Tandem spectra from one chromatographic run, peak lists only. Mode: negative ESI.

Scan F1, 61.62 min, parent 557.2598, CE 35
strong (>30%): 513.154
weak (<5%): 349.270 471.236 539.211

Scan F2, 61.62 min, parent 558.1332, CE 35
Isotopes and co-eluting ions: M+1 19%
strong (>30%): 514.254
medium (5-30%): 513.491 539.202 540.398
weak (<5%): 403.204 472.051 497.276 498.478 511.297 512.269

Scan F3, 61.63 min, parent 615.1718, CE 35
strong (>30%): 427.315 469.273 471.281 597.300
medium (5-30%): 307.187 313.055 425.239 451.154 470.680 509.352 513.231 553.266 555.333 570.267 571.273 579.176 592.617 596.333

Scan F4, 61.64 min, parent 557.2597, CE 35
strong (>30%): 513.245
weak (<5%): 471.210 539.323

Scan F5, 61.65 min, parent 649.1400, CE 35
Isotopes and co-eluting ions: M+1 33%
strong (>30%): 606.317
medium (5-30%): 276.135 300.113 412.368 473.300 530.077 536.235 565.572 588.319 590.201 603.196 604.429 605.452 631.396
weak (<5%): 554.557 569.247 570.544 632.327

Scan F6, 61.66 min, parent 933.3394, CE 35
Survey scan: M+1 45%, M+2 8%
strong (>30%): 889.297
weak (<5%): 606.186 799.237 889.951 896.954 915.083

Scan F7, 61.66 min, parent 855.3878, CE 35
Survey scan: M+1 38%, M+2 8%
strong (>30%): 811.548
medium (5-30%): 460.889 507.449 529.288 545.437 563.170 565.353 679.502 688.469 735.205 740.194 749.984 785.900 793.608 809.392 810.918 837.203 837.811

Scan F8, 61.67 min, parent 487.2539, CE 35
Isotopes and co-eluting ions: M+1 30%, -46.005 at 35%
strong (>30%): 427.508 441.344 443.063 451.398 469.401
medium (5-30%): 145.106 193.220 239.149 243.108 267.240 343.426 353.377 367.111 379.222 397.665 430.166 445.002 455.333

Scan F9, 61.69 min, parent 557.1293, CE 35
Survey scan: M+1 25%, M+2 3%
strong (>30%): 513.158
weak (<5%): 175.028 471.314 497.428 539.450

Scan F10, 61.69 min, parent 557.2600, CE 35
strong (>30%): 513.214
weak (<5%): 471.320 539.191

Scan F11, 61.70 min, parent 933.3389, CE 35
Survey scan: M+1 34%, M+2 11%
strong (>30%): 889.487
medium (5-30%): 888.817 915.509

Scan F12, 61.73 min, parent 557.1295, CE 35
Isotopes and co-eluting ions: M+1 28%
strong (>30%): 513.247
weak (<5%): 349.156 471.250 497.381 539.444

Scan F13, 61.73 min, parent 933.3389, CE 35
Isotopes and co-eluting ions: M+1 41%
strong (>30%): 889.446
weak (<5%): 880.940

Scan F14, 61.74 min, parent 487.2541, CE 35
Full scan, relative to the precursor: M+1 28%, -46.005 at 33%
strong (>30%): 171.001 413.305 427.270 441.091 451.379 469.475
medium (5-30%): 172.886 174.960 281.306 299.374 322.043 379.367 403.321 415.203 425.363 442.198 443.109 459.810

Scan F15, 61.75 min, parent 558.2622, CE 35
strong (>30%): 514.145
weak (<5%): 163.039 472.234 522.290 539.283 540.086

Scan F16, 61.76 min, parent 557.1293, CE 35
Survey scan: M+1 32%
strong (>30%): 513.255
medium (5-30%): 497.245 539.469
weak (<5%): 349.086 439.404 471.334

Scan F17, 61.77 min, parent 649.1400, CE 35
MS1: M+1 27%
strong (>30%): 605.265
medium (5-30%): 630.320
weak (<5%): 322.228 577.396 613.063 631.217

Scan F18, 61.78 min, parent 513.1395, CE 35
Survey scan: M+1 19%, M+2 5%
strong (>30%): 162.989 349.175 469.132
medium (5-30%): 409.012 491.305
weak (<5%): 144.859 161.025 190.959 247.210 289.098 305.004 367.229 425.427 452.988 467.203 471.462 477.008 494.507

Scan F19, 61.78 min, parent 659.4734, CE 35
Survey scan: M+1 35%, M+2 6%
strong (>30%): 615.274
medium (5-30%): 536.218 563.248 583.545 611.313 623.360 627.297 641.352
weak (<5%): 260.107 328.336 355.408 485.264 495.282 524.270 595.584 596.452 609.392 632.566

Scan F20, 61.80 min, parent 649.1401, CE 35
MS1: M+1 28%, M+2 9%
strong (>30%): 605.225
medium (5-30%): 631.244
weak (<5%): 473.523 525.275 587.639 589.356 611.209 613.091 630.275

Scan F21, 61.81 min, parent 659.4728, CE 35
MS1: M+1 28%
strong (>30%): 615.413
medium (5-30%): 536.314 573.147 583.441 613.105 627.082 627.696 641.136 643.989
weak (<5%): 260.178 301.359 303.136 401.257 481.241 523.858 558.778 595.083 597.222

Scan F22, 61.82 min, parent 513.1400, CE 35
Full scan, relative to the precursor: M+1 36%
strong (>30%): 162.898 349.250 469.281
medium (5-30%): 253.148 494.921
weak (<5%): 307.364 312.858 377.304 378.302 452.366 466.749 467.880 493.455

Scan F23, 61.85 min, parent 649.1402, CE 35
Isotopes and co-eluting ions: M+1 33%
strong (>30%): 605.286
medium (5-30%): 525.901
weak (<5%): 575.338 587.653 613.233 627.071 631.024 631.636 640.105

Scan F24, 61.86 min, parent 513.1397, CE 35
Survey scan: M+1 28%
strong (>30%): 162.998 349.152 469.176
medium (5-30%): 325.186 397.370 495.323
weak (<5%): 186.965 201.170 363.352 367.218 380.964 396.268 421.664 445.260 475.338 496.107

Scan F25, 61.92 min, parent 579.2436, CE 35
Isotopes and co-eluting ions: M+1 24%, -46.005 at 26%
strong (>30%): 533.259
weak (<5%): 447.689 490.904 518.688 519.445 523.394 535.393 543.238 561.505

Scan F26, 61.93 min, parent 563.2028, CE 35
strong (>30%): 269.130 339.128
medium (5-30%): 431.243
weak (<5%): 311.073 371.187

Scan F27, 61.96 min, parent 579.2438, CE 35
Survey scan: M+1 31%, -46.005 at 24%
strong (>30%): 533.200
weak (<5%): 284.980 399.326 535.056 561.562

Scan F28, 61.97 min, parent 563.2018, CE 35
strong (>30%): 269.063 339.115
medium (5-30%): 431.245
weak (<5%): 371.299 443.157

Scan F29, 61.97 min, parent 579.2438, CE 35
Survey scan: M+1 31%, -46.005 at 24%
strong (>30%): 534.329
medium (5-30%): 536.219 563.488
weak (<5%): 178.214 255.043 304.980 307.365 323.300 356.121 366.204 434.306 440.881 491.354 493.581 524.033 544.223 562.021 565.327

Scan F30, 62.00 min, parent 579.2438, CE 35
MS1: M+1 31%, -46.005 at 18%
strong (>30%): 533.270
medium (5-30%): 535.325 561.434
weak (<5%): 489.078 560.367

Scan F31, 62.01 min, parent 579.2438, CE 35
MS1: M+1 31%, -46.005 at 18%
strong (>30%): 534.148
medium (5-30%): 270.285 272.195 375.061 477.410 520.415 534.794 544.257 562.073
weak (<5%): 271.000 343.379 402.155 406.153 416.447 483.411 495.167 518.090 535.664

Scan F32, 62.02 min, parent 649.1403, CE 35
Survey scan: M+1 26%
strong (>30%): 605.636 606.392
medium (5-30%): 604.894 632.617
weak (<5%): 395.317 434.326 508.333 516.530 529.410 554.210 560.385 562.762 602.092 603.625 618.643 631.377 640.692

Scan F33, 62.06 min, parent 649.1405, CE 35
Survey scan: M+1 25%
strong (>30%): 605.502 606.431
medium (5-30%): 587.614 631.509
weak (<5%): 252.791 318.298 421.343 425.345 455.395 472.711 589.863 594.578 608.374 613.676 629.871 632.291

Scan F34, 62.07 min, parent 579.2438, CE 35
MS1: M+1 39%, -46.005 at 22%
strong (>30%): 534.273
medium (5-30%): 284.990 346.987 400.191 434.114 449.004 496.209 504.487 506.393 516.315 517.270 521.458 536.046 561.448 562.829
weak (<5%): 307.111 410.432 543.686

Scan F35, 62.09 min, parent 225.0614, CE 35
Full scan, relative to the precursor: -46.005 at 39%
strong (>30%): 179.029 207.113
medium (5-30%): 165.121 181.110 208.968
weak (<5%): 137.052 196.848

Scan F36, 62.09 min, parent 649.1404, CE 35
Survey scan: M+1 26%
strong (>30%): 605.442 606.461
medium (5-30%): 578.530 631.534
weak (<5%): 425.474 477.454 522.482 574.419 585.546 588.404 603.897 617.528 619.536 632.427

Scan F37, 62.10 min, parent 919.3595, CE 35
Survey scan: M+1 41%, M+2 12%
strong (>30%): 563.231 875.384
medium (5-30%): 329.204 342.035 588.373 617.548 698.201 729.536 743.254 827.450 833.047 870.996 901.398
weak (<5%): 587.304 650.887 727.324 857.397 902.613

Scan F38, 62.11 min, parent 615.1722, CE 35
strong (>30%): 425.212 469.221 471.227 553.394 597.374
medium (5-30%): 235.225 307.233 325.079 427.243 451.175 509.341 513.272 535.346 570.534 571.221 572.314 584.924 596.144

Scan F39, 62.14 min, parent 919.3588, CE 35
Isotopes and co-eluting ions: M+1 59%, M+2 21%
strong (>30%): 563.244 822.921 875.470
medium (5-30%): 270.129 299.162 301.285 488.923 495.403 537.271 605.475 617.216 635.078 662.240 863.865 874.865 900.422 901.363 909.722

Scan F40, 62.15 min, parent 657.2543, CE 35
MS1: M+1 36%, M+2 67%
strong (>30%): 581.359 625.396
medium (5-30%): 534.255 537.412 553.362 607.327 613.250
weak (<5%): 301.094 503.189 511.237 563.338 579.348 629.273 639.253

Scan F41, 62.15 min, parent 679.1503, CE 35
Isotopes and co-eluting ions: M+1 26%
strong (>30%): 635.199
medium (5-30%): 633.007 647.175 660.487 661.368
weak (<5%): 556.253 635.880

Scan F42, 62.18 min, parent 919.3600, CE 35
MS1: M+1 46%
strong (>30%): 563.306 603.257 875.481
medium (5-30%): 487.369 561.582 604.193 605.212 652.774 777.225 821.448 823.362 831.563 833.546 874.771 887.960 893.284 898.938 901.492

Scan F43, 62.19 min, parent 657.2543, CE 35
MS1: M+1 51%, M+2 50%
strong (>30%): 581.464 625.279
medium (5-30%): 534.263 537.366 607.338
weak (<5%): 503.366 553.401 579.312 613.424 629.293 639.210

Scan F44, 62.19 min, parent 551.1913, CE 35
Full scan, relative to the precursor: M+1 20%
strong (>30%): 193.092
medium (5-30%): 177.997 349.229 371.291 505.241 507.361
weak (<5%): 174.951 309.377 327.388 355.153 358.226 366.261 451.253 482.868 491.239 509.144 515.239 533.428

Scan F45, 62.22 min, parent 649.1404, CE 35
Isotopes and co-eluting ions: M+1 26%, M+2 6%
strong (>30%): 605.478
medium (5-30%): 604.867
weak (<5%): 587.547 630.452 631.488

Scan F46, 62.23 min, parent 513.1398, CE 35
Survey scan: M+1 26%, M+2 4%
strong (>30%): 163.033 349.212 469.194
weak (<5%): 305.064 325.195 367.276 437.046 445.094 467.238 493.331

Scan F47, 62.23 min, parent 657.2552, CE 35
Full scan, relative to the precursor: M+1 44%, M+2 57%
strong (>30%): 581.365 625.288
medium (5-30%): 537.328 553.378 607.297
weak (<5%): 534.325 639.562

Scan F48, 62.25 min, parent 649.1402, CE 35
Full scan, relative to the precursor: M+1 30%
strong (>30%): 605.276
weak (<5%): 473.014 587.694 629.760 630.381 631.189

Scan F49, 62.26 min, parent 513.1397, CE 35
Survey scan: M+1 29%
strong (>30%): 163.010 349.174 469.311
medium (5-30%): 325.260 467.485
weak (<5%): 255.100 329.269 367.158 468.247 471.342 494.568 495.495

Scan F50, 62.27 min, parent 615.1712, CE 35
strong (>30%): 427.117 469.296 471.184 553.160 571.352 597.247
medium (5-30%): 235.123 307.205 325.167 349.222 425.204 451.247 470.471 509.194 513.084 570.475 584.806 596.230

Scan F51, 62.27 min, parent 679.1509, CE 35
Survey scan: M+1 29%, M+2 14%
strong (>30%): 635.317
medium (5-30%): 647.283
weak (<5%): 329.214 641.509

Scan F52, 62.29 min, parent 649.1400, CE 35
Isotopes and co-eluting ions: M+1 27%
strong (>30%): 605.272
weak (<5%): 581.228 630.383 631.313

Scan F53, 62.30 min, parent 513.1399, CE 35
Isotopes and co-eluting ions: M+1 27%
strong (>30%): 163.059 349.119 469.285
medium (5-30%): 325.095 453.431 471.571
weak (<5%): 145.062 160.976 188.937 227.149 477.194 494.378 495.404

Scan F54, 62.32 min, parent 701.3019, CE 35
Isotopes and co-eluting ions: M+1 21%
strong (>30%): 557.340 599.318
medium (5-30%): 639.465
weak (<5%): 641.216 655.193 657.296 683.232

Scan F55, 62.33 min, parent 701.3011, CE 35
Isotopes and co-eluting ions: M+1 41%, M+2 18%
strong (>30%): 557.398 599.389
medium (5-30%): 639.329
weak (<5%): 641.482 657.237 682.991

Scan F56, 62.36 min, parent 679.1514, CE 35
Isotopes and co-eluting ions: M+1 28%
strong (>30%): 635.249
medium (5-30%): 661.318
weak (<5%): 521.211 646.802

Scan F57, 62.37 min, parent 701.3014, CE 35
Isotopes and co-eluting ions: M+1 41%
strong (>30%): 557.413 599.351
medium (5-30%): 639.489

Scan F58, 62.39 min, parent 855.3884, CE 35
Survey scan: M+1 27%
strong (>30%): 306.228 523.148 532.887 557.626 561.455 679.420 735.761 757.290 758.367 767.220 779.453 786.866 795.571 809.554 810.326 811.381 819.386 837.988

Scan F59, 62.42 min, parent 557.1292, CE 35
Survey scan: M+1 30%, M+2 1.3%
strong (>30%): 514.155
medium (5-30%): 472.271 512.930
weak (<5%): 350.343 470.408 539.411 540.117

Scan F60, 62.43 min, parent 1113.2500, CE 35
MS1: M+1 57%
strong (>30%): 1025.143 1069.183
medium (5-30%): 657.314 822.252 839.424 984.623 1094.478
weak (<5%): 493.521 861.653 926.161 968.288 1029.035 1095.284

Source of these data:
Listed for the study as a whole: Petroselinum crispum, blank sample
Mass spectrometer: LTQ-FT (Thermo Fisher Scientific)
Sample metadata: organism: Petroselinum crispum; tissue: shoot; treatment: cultivation shelf grown; cultivar: Paramount
Study: LC-MS analysis of parsley
